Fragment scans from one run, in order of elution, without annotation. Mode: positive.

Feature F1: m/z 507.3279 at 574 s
strong (>30%): 507.3285
medium (5-30%): 105.0715 112.9885 203.8949 207.0376 219.0716 226.9406 230.1168 264.9212 277.8849 285.1186 299.0095 301.1398 308.1585 325.0279 336.3889 348.7799 368.7594 405.7738 416.7300 440.7690 480.7134

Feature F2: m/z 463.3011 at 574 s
strong (>30%): 463.2995
medium (5-30%): 99.9876 118.9432 121.0663 156.0726 180.9766 185.0127 186.0931 197.9191 208.0227 215.0837 279.0558 296.2614 336.2030 380.1409 388.6915 400.1317 410.1017 423.1497 431.7306 437.2039 438.7889

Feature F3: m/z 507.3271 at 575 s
strong (>30%): 507.3286
medium (5-30%): 97.9705 109.1070 142.0621 193.0030 196.0304 198.9495 232.8538 245.0703 247.9697 322.7776 354.3482 357.7727 370.8694 381.7742 383.1192 386.2694 389.2168 440.6980 443.8332 449.2560 460.1962

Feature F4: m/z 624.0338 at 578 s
strong (>30%): 622.0291
medium (5-30%): 540.0051
weak (<5%): 393.9701 413.9757 455.9869 475.9920 477.9884 558.0152 624.0325

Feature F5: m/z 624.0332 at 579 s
strong (>30%): 622.0289
medium (5-30%): 477.9887 540.0049
weak (<5%): 331.9529 393.9703 415.9708 455.9866 475.9912 558.0153 624.0314

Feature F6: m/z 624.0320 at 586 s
strong (>30%): 622.0287
medium (5-30%): 477.9874 540.0047 558.0153
weak (<5%): 331.9528 393.9700 413.9759 415.9712 455.9863 475.9924 624.0316

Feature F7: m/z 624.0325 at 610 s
strong (>30%): 622.0289
medium (5-30%): 477.9881 540.0052
weak (<5%): 331.9519 393.9692 413.9765 415.9712 455.9856 475.9929 558.0145 624.0319

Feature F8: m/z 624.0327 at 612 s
strong (>30%): 622.0286
medium (5-30%): 477.9887 540.0051
weak (<5%): 331.9524 393.9703 413.9759 415.9720 455.9854 475.9919 541.0104 558.0138 624.0331

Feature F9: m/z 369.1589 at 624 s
strong (>30%): 97.9688 116.9718 118.9415 118.9691 131.0004 140.9939 141.9595 156.9804 158.9742 158.9940 170.9943 173.0085 174.9900 176.9867 183.0738 184.9862 185.0124 187.0065 189.0082 190.9991 199.0002 199.0237

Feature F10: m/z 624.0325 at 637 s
strong (>30%): 622.0286
medium (5-30%): 477.9870 540.0048
weak (<5%): 331.9524 393.9694 413.9762 455.9862 475.9919 541.0083 558.0154 624.0330

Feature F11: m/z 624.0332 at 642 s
strong (>30%): 622.0282
medium (5-30%): 477.9891 540.0047 558.0150
weak (<5%): 393.9697 413.9739 415.9717 455.9876 475.9908 624.0297

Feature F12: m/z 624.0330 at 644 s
strong (>30%): 622.0291
medium (5-30%): 477.9881 540.0051
weak (<5%): 331.9535 393.9698 413.9756 415.9716 455.9856 475.9915 558.0154 624.0330

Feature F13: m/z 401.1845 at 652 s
strong (>30%): 115.9648 117.9589
medium (5-30%): 97.1243 116.9695 117.9848 119.9555 122.9965 131.9737 141.9580 152.0083 159.9672 182.9663 210.9545 223.0378 247.9304 252.9272 254.9706 269.9368 322.9991 363.9807 373.9680 397.9652

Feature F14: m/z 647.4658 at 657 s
strong (>30%): 647.4694
medium (5-30%): 151.9397 156.0020 184.8939 241.1591 254.9104 283.1352 318.6982 324.0970 342.1815 349.9394 369.1873 391.8805 411.7380 459.8598 464.9035 523.6044 529.3420 545.6324 613.4250 622.0313 644.0261

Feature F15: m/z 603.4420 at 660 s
strong (>30%): 603.4406
medium (5-30%): 161.9542 162.0529 170.9941 239.1536 257.0252 265.0928 277.8386 282.2461 297.7758 298.8057 327.8581 328.2433 404.0620 409.7558 420.1172 431.1775 431.6689 443.6618 448.9445 481.7951 549.8285

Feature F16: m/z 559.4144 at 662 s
strong (>30%): 559.4144
medium (5-30%): 154.0862 158.9604 178.9979 248.8972 263.8805 278.9032 281.9123 290.2636 311.8404 335.2198 338.1998 344.1809 384.7787 393.9805 408.7424 419.7954 467.1776 470.9576 496.6908 529.4836 535.7134

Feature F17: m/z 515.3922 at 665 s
strong (>30%): 515.3912
medium (5-30%): 108.0901 147.1149 183.9410 217.1020 239.8735 252.8421 255.9587 272.0410 292.2278 296.8298 299.9648 330.7980 331.1795 342.8178 346.7413 381.7295 387.8065 392.7072 399.7621 408.8951 436.1033

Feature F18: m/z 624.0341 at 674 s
strong (>30%): 622.0286
medium (5-30%): 477.9875 540.0054 558.0144
weak (<5%): 331.9510 393.9701 415.9719 455.9867 475.9920 541.0073 624.0314

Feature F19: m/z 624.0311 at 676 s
strong (>30%): 622.0287
medium (5-30%): 477.9877 540.0043
weak (<5%): 331.9537 393.9698 413.9769 455.9854 475.9938 558.0154 624.0334

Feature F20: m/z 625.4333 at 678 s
strong (>30%): 622.0270 623.0300
medium (5-30%): 477.9875 540.0052 558.0139
weak (<5%): 287.9453 331.9553 351.9596 393.9680 413.9752 415.9724 455.9868 475.9915 541.0082 559.0195

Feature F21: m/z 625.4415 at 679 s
strong (>30%): 622.0355 623.0382
medium (5-30%): 477.9922 540.0099
weak (<5%): 310.1609 331.9581 353.9651 393.9739 415.9754 455.9898 475.9991 541.0168 558.0229

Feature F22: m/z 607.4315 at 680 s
strong (>30%): 141.9732 170.0026 184.0201 198.0349 310.1608 311.1661 329.1806
medium (5-30%): 113.9779 115.9563 127.9929 129.9744 139.9905 142.0098 188.0145 202.0295 212.0513 226.0671 240.0823 312.1745 346.1931 347.1938 348.2012

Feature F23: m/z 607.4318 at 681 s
strong (>30%): 142.0089 170.0032 184.0187 188.0148 198.0348 310.1624 311.1730 329.1794 347.1916
medium (5-30%): 111.9607 113.9787 115.9596 127.9932 129.9716 141.9739 155.9892 212.0557 312.1702 328.1864 330.1904 346.1965 348.1882

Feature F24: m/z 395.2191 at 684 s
strong (>30%): 131.0003 141.9581 142.9993 156.9785 157.0148 158.9945 170.9960 173.0106 174.9910 176.9894 181.0524 184.9851 185.0094 189.0051 198.9987 199.0240 331.1771
medium (5-30%): 116.9712 155.0357 159.9687 167.0129 191.0017

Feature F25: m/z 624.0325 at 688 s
strong (>30%): 622.0289
medium (5-30%): 477.9895 540.0044
weak (<5%): 331.9526 393.9692 413.9770 415.9700 455.9866 475.9924 558.0139 624.0320

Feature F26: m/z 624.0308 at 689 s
strong (>30%): 622.0286
medium (5-30%): 477.9909 540.0060 558.0161
weak (<5%): 393.9703 413.9776 415.9709 455.9870 475.9932 624.0330

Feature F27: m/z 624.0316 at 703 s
strong (>30%): 622.0287
medium (5-30%): 477.9874 540.0050
weak (<5%): 331.9523 393.9686 413.9767 415.9707 455.9877 475.9926 558.0153 624.0314

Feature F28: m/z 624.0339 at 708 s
strong (>30%): 622.0285
medium (5-30%): 477.9887 540.0062
weak (<5%): 289.9417 351.9587 393.9702 413.9746 415.9725 455.9871 475.9921 541.0054 558.0165 624.0327

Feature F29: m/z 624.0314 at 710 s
strong (>30%): 622.0286
medium (5-30%): 477.9883 540.0057
weak (<5%): 331.9540 351.9582 393.9700 455.9842 475.9925 558.0170 624.0311

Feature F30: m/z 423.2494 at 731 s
strong (>30%): 158.9943 160.9873 167.0360 170.9950 172.9916 173.0101 174.9914 181.0534 184.9848 185.0109 189.0059 191.0010 195.0682 199.0002 199.0257 213.0407 341.2004 359.2099
medium (5-30%): 132.9946 156.9788 179.0025 343.1969

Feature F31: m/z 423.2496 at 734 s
strong (>30%): 131.0005 140.9990 153.0191 156.9780 157.0132 158.9937 160.9897 167.0368 170.9941 172.9900 173.0104 174.9906 176.9834 177.0043 184.9864 185.0087 187.0224 189.0055 190.9970 199.0255 341.1989 359.2083

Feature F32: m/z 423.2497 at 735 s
strong (>30%): 116.9753 130.9986 156.9813 158.9942 167.0342 170.9931 173.0096 174.9901 176.9876 181.0527 184.9867 185.0101 189.0063 199.0262 203.0177 227.0559 341.1990 359.2068 361.2040
medium (5-30%): 118.9789 140.9946 169.0270

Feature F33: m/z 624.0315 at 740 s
strong (>30%): 622.0291
medium (5-30%): 477.9882 540.0051
weak (<5%): 331.9538 393.9706 413.9779 415.9720 455.9855 475.9933 558.0159 624.0332

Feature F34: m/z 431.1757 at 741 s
strong (>30%): 431.1770
medium (5-30%): 116.0496 120.9702 121.9692 130.0706 133.9309 149.0258 160.9541 193.0004 213.0849 217.0113 229.1441 242.9435 263.0901 287.2407 305.3040 376.1598 406.0945 415.1458 416.1510 416.2031 422.1244

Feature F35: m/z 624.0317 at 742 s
strong (>30%): 622.0289
medium (5-30%): 477.9887 540.0051 558.0159
weak (<5%): 331.9534 393.9699 415.9740 455.9862 475.9957 624.0327

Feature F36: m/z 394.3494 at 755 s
strong (>30%): 394.3510
medium (5-30%): 94.0706 115.9641 116.9873 118.9710 134.0975 150.9847 155.0429 158.9941 166.9990 174.9911 181.0328 184.9869 185.0191 187.0108 189.0061 199.0030 201.0445 203.0235 221.0801 227.0428 331.1784

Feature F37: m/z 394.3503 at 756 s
strong (>30%): 134.0982 394.3506
medium (5-30%): 115.9656 116.9729 129.9749 139.9940 140.9988 155.0410 159.0218 169.0319 170.9970 173.0114 179.0060 184.9872 185.0161 191.0043 193.1329 199.0029 201.0467 213.0227 313.1672 322.2576

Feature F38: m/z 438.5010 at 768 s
strong (>30%): 149.0238 438.5036
medium (5-30%): 109.0989 147.9842 158.9955 177.0089 181.0499 183.0524 184.8875 186.2342 197.0699 214.2528 214.9867 242.1138 287.0924 290.7312 332.1733 351.2196 367.1924 383.2673 392.2032 395.8451

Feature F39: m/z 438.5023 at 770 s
strong (>30%): 149.0234 438.5023
medium (5-30%): 109.0989 116.0581 124.0171 125.9951 127.9910 133.9737 141.9604 150.0297 169.0140 173.0033 174.9758 199.0012 226.8719 227.9630 243.2875 269.9958 270.3180 289.9593 292.9997 320.3539

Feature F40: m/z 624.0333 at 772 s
strong (>30%): 622.0289
medium (5-30%): 477.9882 540.0046 558.0166
weak (<5%): 289.9430 331.9515 393.9706 415.9716 455.9889 475.9926 541.0081 624.0307

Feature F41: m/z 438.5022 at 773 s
strong (>30%): 438.5025
medium (5-30%): 108.0447 143.9830 149.0223 149.1277 158.9654 159.9670 172.9941 175.9895 182.0023 198.9990 205.0034 208.0572 212.0819 212.1109 214.2505 261.8823 269.2227 301.1778 327.2285 392.8766 425.4510

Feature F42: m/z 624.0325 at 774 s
strong (>30%): 622.0286
medium (5-30%): 477.9885 540.0050 558.0148
weak (<5%): 331.9518 393.9702 413.9765 455.9850 475.9916 541.0084 624.0317

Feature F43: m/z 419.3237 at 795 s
strong (>30%): 149.0256
medium (5-30%): 98.9608 121.0321 133.9328 150.0250 167.0361 170.9998 184.8917 185.8911 199.0323 208.9686 225.0987 226.1168 235.0968 277.9009 287.7995 289.1195 307.0251 315.1202 338.9312 361.0478 373.2125

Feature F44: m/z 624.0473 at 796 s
strong (>30%): 622.0444
medium (5-30%): 477.9999 540.0173 558.0300
weak (<5%): 289.9497 331.9614 393.9772 413.9848 415.9837 455.9987 476.0042 541.0179 624.0475

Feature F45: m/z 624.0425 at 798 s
strong (>30%): 622.0375
medium (5-30%): 477.9945 540.0126 558.0250
weak (<5%): 331.9584 393.9758 413.9809 415.9786 455.9933 476.0025 541.0161 624.0415

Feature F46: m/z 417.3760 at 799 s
strong (>30%): 149.0250
medium (5-30%): 107.9698 111.0861 115.9613 121.0266 136.1147 141.0048 172.1344 174.9442 186.9973 195.8692 199.0086 207.0036 217.8937 252.0341 275.2445 283.1460 305.0410 357.2068 371.2503 374.9016 415.3101

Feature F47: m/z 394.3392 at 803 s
strong (>30%): 394.3395
medium (5-30%): 91.0672 116.9747 116.9919 134.0948 135.0784 152.9914 157.0118 170.9913 172.9850 173.0042 174.9905 176.9978 189.0018 219.8783 222.0856 245.0045 281.1910 315.1758 322.2424 323.2519 373.1837

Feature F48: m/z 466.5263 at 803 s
strong (>30%): 466.5261
medium (5-30%): 113.0989 121.0995 147.1079 152.0011 152.1482 162.9066 169.0270 173.0041 175.0047 185.0425 213.1570 237.9006 242.2783 243.0730 262.0747 270.3152 273.9353 298.3410 341.2724 368.6930 431.3032

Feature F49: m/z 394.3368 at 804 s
strong (>30%): 394.3366
medium (5-30%): 134.0930
weak (<5%): 93.0499 106.0698 107.0691 130.9976 133.0014 135.0977 155.0315 157.1574 170.9866 185.0017 189.0016 191.0099 281.2085 322.2423 323.0594 323.2532 324.2541 325.2584 337.2457 370.8608

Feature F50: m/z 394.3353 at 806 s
strong (>30%): 394.3353
medium (5-30%): 134.0929
weak (<5%): 135.0954 282.2096 322.2430 323.2503 324.2546

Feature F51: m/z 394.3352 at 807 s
strong (>30%): 394.3353
medium (5-30%): 134.0929 322.2424
weak (<5%): 106.0626 135.0930 143.0012 159.0261 167.0099 184.9847 187.0246 203.0153 239.0516 252.1626 281.2050 282.2142 299.3266 313.1588 323.2494 324.2552 325.2500 392.1881 392.2708

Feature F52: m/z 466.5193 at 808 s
strong (>30%): 466.5233
medium (5-30%): 132.9921 138.0054 142.9979 160.9974 162.9124 185.0157 202.0004 223.0939 227.0451 245.0635 284.2889 284.8053 288.9599 290.2419 290.9467 319.3708 329.1819 351.1799 370.1666 456.7704 463.3999

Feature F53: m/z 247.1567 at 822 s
strong (>30%): 124.0836
medium (5-30%): 53.9747 107.0597 117.9505 125.0862 125.9461 136.0802 146.9531 148.0821 149.0821 160.9787 165.1072 186.1274 189.1115 203.8623 207.1278 217.8654
weak (<5%): 177.9826 188.0769

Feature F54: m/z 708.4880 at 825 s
strong (>30%): 495.2490 551.3104 607.3726 608.3788 663.4316 664.4377
medium (5-30%): 175.1260 301.1452 330.1708 344.8021 383.1436 402.8687 439.1937 440.1875 447.8084 494.3848 496.2522 552.3099 553.3127 575.7468 665.4500 706.4382

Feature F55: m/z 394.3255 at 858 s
strong (>30%): 158.9565 394.3270
medium (5-30%): 109.0997 124.0728 134.0904 140.9767 149.0207 184.9981 187.1374 190.9608 191.0900 192.1245 225.0557 229.0603 235.8974 261.1652 301.2213 347.1904 349.2193 350.2192 372.9286 383.7424

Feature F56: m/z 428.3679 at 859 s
strong (>30%): 428.3661
weak (<5%): 83.8730 145.0918 149.1227 165.0878 203.0540 213.0277 231.0562 231.1499 232.1603 233.1487 244.1597 254.0858 315.1672 324.2990 327.2101 383.3298 399.3210 412.3427 413.3341 414.3386 426.3519

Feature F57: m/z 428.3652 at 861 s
strong (>30%): 428.3652
medium (5-30%): 147.0762 158.9548 207.1503 237.8063 238.2203 255.0467 295.1460 310.2962 311.2669 344.1231 369.1801 371.2244 371.7664 372.3001 377.8350 383.3492
weak (<5%): 145.0941 227.0221 230.1054 312.2882 327.2109

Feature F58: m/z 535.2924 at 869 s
strong (>30%): 535.2887
medium (5-30%): 113.1282 151.1456 158.9564 170.0396 184.0600 184.8769 190.8909 266.0268 350.9948 351.2034 408.7795 424.1405 462.3860 465.6959 476.4250 487.3026 502.3891 533.3154 533.4456 533.4954 533.5413

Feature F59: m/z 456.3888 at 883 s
strong (>30%): 456.3883
medium (5-30%): 66.9091 97.0594 107.0422 115.0678 158.0069 162.8964 172.1203 176.0891 255.0336 272.1187 288.1223 299.1818 320.0417 343.2156 345.1664 392.1741 400.1619 415.1347 429.2823 453.2345 454.4196

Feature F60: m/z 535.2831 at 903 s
strong (>30%): 535.2825
medium (5-30%): 113.1240 161.0103 183.0467 227.2026 271.1007 297.1232 301.1945 305.1982 308.9845 332.9863 354.9775 401.2006 445.2384 449.1644 468.1751 491.3882 492.0626 532.4312 533.2888 533.3739 533.4399

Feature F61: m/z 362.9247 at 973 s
strong (>30%): 158.9630 226.9498
medium (5-30%): 90.9774 138.0952 148.1072 159.9667 160.8327 162.0172 165.1212 166.9577 172.0898 181.0539 182.8961 184.8908 237.1010 252.8795 267.1384 283.1145 324.1678 345.1804 360.3561 361.2963

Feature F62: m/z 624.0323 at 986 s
strong (>30%): 622.0285
medium (5-30%): 477.9880 540.0052
weak (<5%): 393.9697 413.9755 415.9701 455.9854 475.9929 558.0156 624.0353

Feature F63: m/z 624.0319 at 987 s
strong (>30%): 622.0288
medium (5-30%): 540.0046
weak (<5%): 393.9702 413.9760 455.9857 475.9922 477.9890 558.0149 624.0310

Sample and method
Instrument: maXis
Study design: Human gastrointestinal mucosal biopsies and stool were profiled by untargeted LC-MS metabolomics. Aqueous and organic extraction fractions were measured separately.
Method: aqueous extract, maXis
Run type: blank
Title: Human dataset
